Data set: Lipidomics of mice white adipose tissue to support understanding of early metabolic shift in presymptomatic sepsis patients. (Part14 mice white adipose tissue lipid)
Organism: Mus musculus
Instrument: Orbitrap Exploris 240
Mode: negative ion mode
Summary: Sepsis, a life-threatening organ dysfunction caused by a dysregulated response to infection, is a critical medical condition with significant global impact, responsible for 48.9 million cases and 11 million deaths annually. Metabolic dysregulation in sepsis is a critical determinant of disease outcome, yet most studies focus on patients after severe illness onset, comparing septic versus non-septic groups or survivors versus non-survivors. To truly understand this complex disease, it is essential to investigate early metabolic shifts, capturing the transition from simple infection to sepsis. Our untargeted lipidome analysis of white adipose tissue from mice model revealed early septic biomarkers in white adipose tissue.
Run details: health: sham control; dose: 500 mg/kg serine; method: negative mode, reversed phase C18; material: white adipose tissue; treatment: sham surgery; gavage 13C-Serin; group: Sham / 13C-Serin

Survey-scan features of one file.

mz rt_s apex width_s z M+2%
219.845 32 1.2e6 5 - -
221.842 32 7.7e5 9 - -
201.802 33 1.4e6 2 - -
241.823 33 1.2e6 2 - -
243.820 33 8.2e5 2 - -
257.819 33 7.4e5 3 - -
209.834 33 7.3e5 3 - -
255.822 33 6.5e5 3 - -
221.889 33 2.6e5 3 - -
259.816 33 2.3e5 3 - -
278.828 33 2.3e5 3 - -
219.892 33 2.0e5 3 - -
228.846 34 1.1e6 3 - -
242.898 34 8.7e5 3 - -
230.843 34 7.5e5 3 - -
244.895 34 6.0e5 3 - -
206.855 34 4.4e5 2 - -
252.927 34 2.0e5 4 - -
294.953 35 2.1e5 5 - -
226.966 36 2.8e5 7 1 -
282.989 37 5.2e5 5 - -
293.882 37 4.5e5 5 - -
221.025 37 3.7e5 10 - -
272.959 37 2.4e5 8 - -
339.955 38 9.6e5 5 1 -
288.936 38 6.4e5 15 - -
291.885 38 6.2e5 6 - -
301.914 38 4.1e5 5 1 33
230.957 38 3.2e5 5 - -
300.999 38 2.7e5 4 - -
327.862 38 2.3e5 5 - -
337.890 38 2.3e5 5 1 75
497.955 38 2.0e5 4 - -
375.932 39 1.2e6 5 1 47
289.906 39 1.2e6 5 1 64
365.903 39 1.0e6 5 1 73
301.931 39 9.4e5 5 1 -
228.960 39 4.8e5 6 - -
225.008 39 3.4e5 5 - -
254.937 39 2.5e5 5 - -
421.957 39 2.5e5 3 - -
342.992 39 2.4e5 5 - -
297.939 39 1.9e5 4 - -
384.000 39 1.0e6 4 1 15
535.996 39 7.8e5 4 1 25
459.998 39 6.9e5 4 1 25
385.961 39 6.1e5 5 1 14
349.916 39 2.1e5 5 - -
241.039 39 1.9e5 4 - -
319.080 40 2.7e5 5 - -
610.015 40 2.6e5 5 1 -
255.945 40 2.5e5 6 - -
341.048 42 2.1e5 9 - -
232.764 43 2.7e5 4 - -
439.922 43 6.0e5 3 1 68
684.034 43 4.7e5 3 1 -
401.950 43 3.7e5 3 - -
450.952 43 2.4e5 2 - -
433.006 43 1.9e5 4 - -
267.002 44 3.7e5 4 - -
304.958 44 3.1e5 4 - -
317.037 44 2.0e5 4 - -
210.884 44 1.9e5 5 - -
608.036 45 1.4e6 5 1 -
520.268 45 1.2e6 4 1 -
298.047 45 1.1e6 3 - -
299.043 45 7.7e5 3 - -
315.058 45 6.6e5 3 1 -
323.969 45 6.2e5 4 - -
420.250 45 6.2e5 3 - -
374.245 45 5.1e5 3 - -
351.034 45 4.0e5 3 - -
269.131 45 3.8e5 5 - -
373.045 45 3.6e5 4 - -
325.968 45 3.1e5 5 - -
203.074 45 3.1e5 5 - -
253.144 45 2.8e5 3 - -
429.050 45 2.5e5 4 - -
209.155 45 2.4e5 5 - -
212.882 45 2.0e5 3 - -
632.816 45 1.9e5 12 - -
433.964 45 1.2e6 5 1 20
574.038 45 1.2e6 3 1 97
297.107 45 1.1e6 3 - -
538.061 45 9.6e5 4 1 97
321.982 45 9.2e5 5 1 -
423.936 45 9.2e5 6 1 53
203.087 45 9.0e5 6 - -
240.059 45 6.7e5 5 - -
405.011 45 6.6e5 5 1 -
226.007 45 5.8e5 3 - -
241.056 45 4.6e5 5 - -
338.984 45 4.2e5 5 - -
434.872 45 3.3e5 5 - -
398.035 45 3.2e5 5 - -
578.034 45 3.1e5 3 - -
670.251 45 2.9e5 4 1 -
529.165 45 2.5e5 3 - -
421.226 45 2.1e5 3 - -
375.024 45 1.9e5 6 - -
225.025 46 1.3e6 5 - -
530.042 46 1.2e6 5 1 -
227.005 46 4.5e5 3 - -
339.056 46 4.4e5 4 - -
476.011 46 2.8e5 6 - -
201.071 46 2.3e5 6 - -
427.989 46 2.2e5 5 - -
387.959 46 2.1e5 4 - -
339.992 46 2.1e5 5 - -
369.080 46 2.0e5 4 - -
742.153 46 1.9e5 3 - -
431.026 47 1.4e6 3 1 16
381.987 47 1.2e6 5 - -
449.951 47 7.7e5 6 - -
327.034 47 6.0e5 5 - -
459.980 47 5.4e5 3 - -
451.949 47 4.1e5 6 1 -
265.148 47 3.7e5 4 - -
371.041 47 3.1e5 7 - -
611.036 47 2.0e5 4 - -
329.964 47 2.0e5 4 - -
371.958 47 1.1e6 5 1 -
328.955 47 6.2e5 5 - -
396.959 47 6.1e5 5 1 -
399.035 47 6.0e5 6 - -
377.946 47 5.9e5 6 1 -
451.969 47 4.2e5 5 1 -
329.030 47 3.2e5 5 - -
386.931 47 3.1e5 5 - -
400.972 47 3.1e5 5 - -
330.953 47 2.7e5 5 - -
361.929 47 2.7e5 7 - -
465.983 47 2.5e5 5 - -
505.047 47 2.0e5 5 - -
367.918 48 7.9e5 5 1 -
297.153 48 5.8e5 6 - -
441.940 48 2.0e5 5 - -
518.058 48 2.0e5 7 - -
549.090 49 1.2e6 3 1 -
417.961 49 2.9e5 8 - -
513.941 49 2.2e5 10 - -
429.987 50 1.3e6 4 1 13
401.898 50 1.2e6 3 1 26
818.110 50 1.1e6 3 1 45
399.901 50 1.1e6 3 1 -
603.991 50 9.5e5 3 1 88
371.066 50 8.6e5 5 - -
401.993 50 6.8e5 4 1 -
285.065 50 6.7e5 3 - -
612.024 50 6.1e5 3 1 -
415.086 50 6.1e5 3 1 -
451.016 50 6.0e5 3 1 -
622.053 50 5.9e5 3 1 -
391.964 50 5.6e5 4 1 46
413.924 50 5.4e5 3 1 -
469.941 50 4.9e5 4 1 41
417.046 50 4.7e5 3 - -
283.067 50 4.3e5 3 - -
682.054 50 4.1e5 5 1 40
372.066 50 3.6e5 4 - -
378.205 50 3.1e5 3 - -
407.933 50 3.0e5 6 1 -
461.909 50 2.6e5 3 - -
469.021 50 2.5e5 3 - -
434.010 50 2.5e5 4 - -
444.040 50 2.4e5 4 - -
570.846 50 2.3e5 4 - -
502.859 50 2.1e5 24 - -
367.987 50 2.0e5 3 - -
445.041 50 1.9e5 4 - -
487.993 50 1.1e6 8 1 26
459.912 50 3.0e5 4 - -
317.101 51 1.5e6 3 1 -
477.964 51 1.2e6 8 1 50
530.087 51 1.0e6 3 1 55
336.025 51 7.4e5 3 - -
540.115 51 6.4e5 3 - -
511.162 51 5.1e5 3 1 -
494.109 51 2.9e5 3 - -
346.054 51 2.8e5 3 - -
461.037 51 2.5e5 5 - -
414.995 51 2.5e5 5 - -
325.996 52 7.4e5 3 - -
327.993 52 4.7e5 3 - -
338.022 52 2.1e5 4 - -
642.033 52 8.8e5 3 1 51
568.128 52 5.4e5 3 1 -
623.108 52 4.6e5 3 1 -
650.066 52 2.1e5 3 - -
234.761 52 2.0e5 19 - -
311.169 53 1.3e6 5 1 -
459.040 53 1.1e6 8 1 -
441.937 53 1.1e6 3 1 12
451.966 53 9.8e5 4 1 -
536.299 53 9.6e5 4 1 -
606.057 53 8.6e5 3 1 28
445.977 53 8.5e5 5 1 -
299.026 53 8.4e5 5 - -
470.978 53 7.0e5 4 1 -
525.988 53 4.9e5 4 1 -
651.122 53 4.0e5 2 - -
460.950 53 3.6e5 3 - -
716.052 53 3.6e5 2 1 59
473.054 53 3.4e5 4 1 -
479.030 53 3.1e5 3 - -
678.080 53 3.0e5 2 1 -
756.073 53 2.8e5 3 1 -
401.052 53 2.8e5 3 1 78
445.060 53 2.5e5 4 - -
464.962 53 2.5e5 3 - -
396.001 53 2.5e5 3 1 -
515.959 53 2.4e5 5 - -
421.226 53 2.3e5 3 - -
388.155 54 1.5e6 3 1 -
456.005 54 7.2e5 3 1 -
507.983 54 5.9e5 4 1 25
497.954 54 5.6e5 4 1 52
474.991 54 2.7e5 3 - -
497.034 54 2.4e5 3 - -
472.054 54 2.3e5 3 - -
314.079 54 1.9e5 4 - -
300.026 54 1.9e5 6 - -
380.220 54 4.0e5 3 - -
586.315 54 3.7e5 5 1 -
740.042 54 2.7e5 3 - -
535.020 54 2.7e5 3 - -
497.910 54 2.1e5 3 - -
404.220 54 1.9e5 3 - -
666.059 55 5.6e5 5 1 41
489.014 55 5.4e5 4 1 -
507.939 55 2.6e5 3 - -
443.985 56 1.4e6 3 1 -
209.013 56 9.6e5 4 - -
423.927 56 6.6e5 4 1 91
205.840 56 2.4e5 13 - -
219.845 57 4.9e5 13 - -
494.289 57 2.3e5 5 - -
473.074 57 1.9e5 4 1 -
462.061 58 2.0e5 4 - -
424.087 58 4.6e5 4 1 60
224.027 58 4.5e5 4 - -
225.025 58 3.0e5 5 - -
460.064 58 2.4e5 4 - -
325.184 59 9.5e5 6 1 5
406.236 60 1.1e6 4 1 -
474.262 60 3.8e5 5 1 -
562.012 60 7.1e5 5 1 23
551.984 60 4.3e5 5 1 47
426.103 60 3.9e5 4 1 64
501.099 60 3.7e5 4 1 -
533.059 60 3.3e5 6 1 29
742.288 60 2.9e5 3 1 -
680.318 60 2.3e5 4 1 -
233.155 60 2.3e5 3 - -
547.960 60 2.1e5 5 1 34
390.126 60 2.1e5 6 - -
740.042 60 1.9e5 3 1 -
508.939 61 4.3e5 4 - -
489.049 61 3.0e5 4 1 -
512.299 61 2.3e5 5 1 -
519.005 61 2.1e5 4 1 30
507.975 62 4.2e5 3 - -
359.083 62 4.2e5 4 1 -
221.842 62 3.4e5 11 - -
518.003 62 3.2e5 3 - -
475.053 62 2.3e5 5 - -
565.012 62 2.2e5 5 - -
583.937 62 1.9e5 3 1 -
756.072 63 4.4e5 3 1 -
656.318 63 3.4e5 6 - -
654.236 63 3.0e5 3 - -
786.275 63 2.1e5 5 - -
425.053 64 1.2e6 3 1 52
517.936 64 8.1e5 3 1 -
870.046 64 7.0e5 3 - -
450.262 64 3.6e5 6 1 -
477.050 64 3.3e5 3 - -
718.288 64 2.5e5 6 - -
345.032 64 2.2e5 3 - -
479.047 64 2.0e5 2 - -
449.043 64 2.0e5 3 - -
869.049 64 5.4e5 3 - -
818.039 64 1.9e5 3 - -
519.995 65 8.4e5 5 1 -
845.165 65 4.4e5 3 1 74
547.073 65 4.4e5 5 1 -
475.071 65 3.0e5 5 - -
826.117 65 2.8e5 3 - -
509.967 65 2.7e5 4 1 -
801.138 65 2.7e5 3 - -
827.118 65 2.5e5 3 - -
203.074 65 2.5e5 5 - -
470.020 65 2.3e5 3 - -
201.071 65 1.9e5 6 - -
571.054 65 1.9e5 3 - -
519.078 65 1.8e5 5 - -
590.346 66 1.4e6 3 1 10
507.939 66 1.3e6 5 - -
582.002 66 1.3e6 5 1 28
517.968 66 1.0e6 4 1 24
530.024 66 9.8e5 5 1 -
571.973 66 8.6e5 5 1 63
864.089 66 8.0e5 3 1 80
814.061 66 7.5e5 3 - -
509.936 66 7.3e5 5 1 19
815.062 66 6.9e5 3 1 -
541.295 66 6.6e5 3 1 -
552.273 66 6.1e5 3 1 -
544.997 66 5.2e5 5 1 -
531.267 66 5.1e5 3 1 30
600.007 66 4.4e5 5 1 -
553.048 66 3.9e5 4 1 -
497.910 66 3.9e5 4 1 70
546.072 66 3.5e5 3 - -
549.010 66 3.1e5 5 - -
477.068 66 2.5e5 4 - -
565.998 66 2.3e5 3 - -
277.123 66 2.2e5 3 - -
515.958 66 8.0e5 5 1 -
495.290 66 6.0e5 3 - -
609.283 66 4.3e5 3 - -
558.285 66 3.1e5 3 - -
589.979 66 2.2e5 4 - -
221.155 66 1.9e5 3 - -
339.200 67 5.0e5 7 - -
496.306 67 4.9e5 3 1 -
419.050 67 3.9e5 3 1 -
562.012 68 6.3e5 5 1 29
632.318 68 3.2e5 5 1 -
694.288 68 3.0e5 5 1 -
526.293 68 2.0e5 3 1 -
528.273 69 7.5e5 3 1 -
552.331 69 2.2e5 8 - -
229.874 69 1.9e5 19 - -
609.038 70 5.5e5 3 1 29
526.315 70 4.6e5 4 1 -
408.252 71 8.3e5 4 1 -
476.278 71 9.5e5 4 1 8
614.346 71 5.4e5 4 1 10
551.983 71 3.5e5 9 1 -
533.058 72 3.3e5 8 - -
215.868 73 3.1e5 13 - -
297.047 73 3.1e5 5 1 17
221.842 74 4.3e5 14 - -
636.031 74 3.2e5 4 1 41
607.077 74 2.2e5 5 1 45
626.002 75 2.9e5 5 1 57
341.049 75 2.9e5 19 - -
502.294 75 2.4e5 5 1 -
526.294 75 6.6e5 4 1 9
434.267 75 3.2e5 5 1 -
283.031 76 7.0e5 3 - -
497.946 76 5.0e5 4 1 82
563.033 77 4.4e5 3 - -
581.958 77 3.4e5 4 - -
583.955 77 2.0e5 4 1 20
219.845 77 6.2e5 14 - -
207.837 78 3.1e5 12 - -
205.840 78 2.9e5 12 - -
217.865 79 2.1e5 13 - -
473.282 79 9.1e5 4 1 5
382.077 79 7.4e5 3 - -
384.074 79 4.4e5 3 - -
616.362 79 4.2e5 4 1 -
420.051 79 2.1e5 3 - -
256.955 80 7.6e5 31 - -
221.025 80 5.7e5 19 - -
299.002 80 2.6e5 21 - -
764.291 80 2.6e5 4 1 -
556.317 80 2.0e5 4 - -
522.992 81 9.5e5 7 - -
634.333 81 6.1e5 4 1 -
696.304 81 5.7e5 4 1 -
587.960 81 4.5e5 4 1 95
426.031 81 3.8e5 5 1 53
506.325 81 3.6e5 3 1 -
525.986 81 2.6e5 7 1 -
489.259 81 2.5e5 3 - -
711.269 81 2.2e5 4 1 -
618.309 81 1.9e5 5 - -
346.018 81 1.9e5 7 - -
499.072 81 1.5e6 4 1 59
417.135 81 1.1e6 4 1 -
608.318 81 1.0e6 5 1 14
446.088 81 9.5e5 3 1 -
509.101 81 8.9e5 3 1 -
436.059 81 8.9e5 4 1 43
210.950 81 8.1e5 20 - -
480.310 81 8.0e5 3 1 -
597.988 81 5.9e5 3 1 51
1061.678 81 5.4e5 3 1 17
579.061 81 4.9e5 3 1 31
493.242 81 4.1e5 20 1 -
526.091 81 3.8e5 4 - -
560.017 81 3.6e5 3 1 -
445.084 81 3.2e5 3 - -
530.301 81 3.0e5 5 1 -
818.180 81 3.0e5 3 - -
593.394 81 2.2e5 5 - -
676.305 81 2.1e5 4 - -
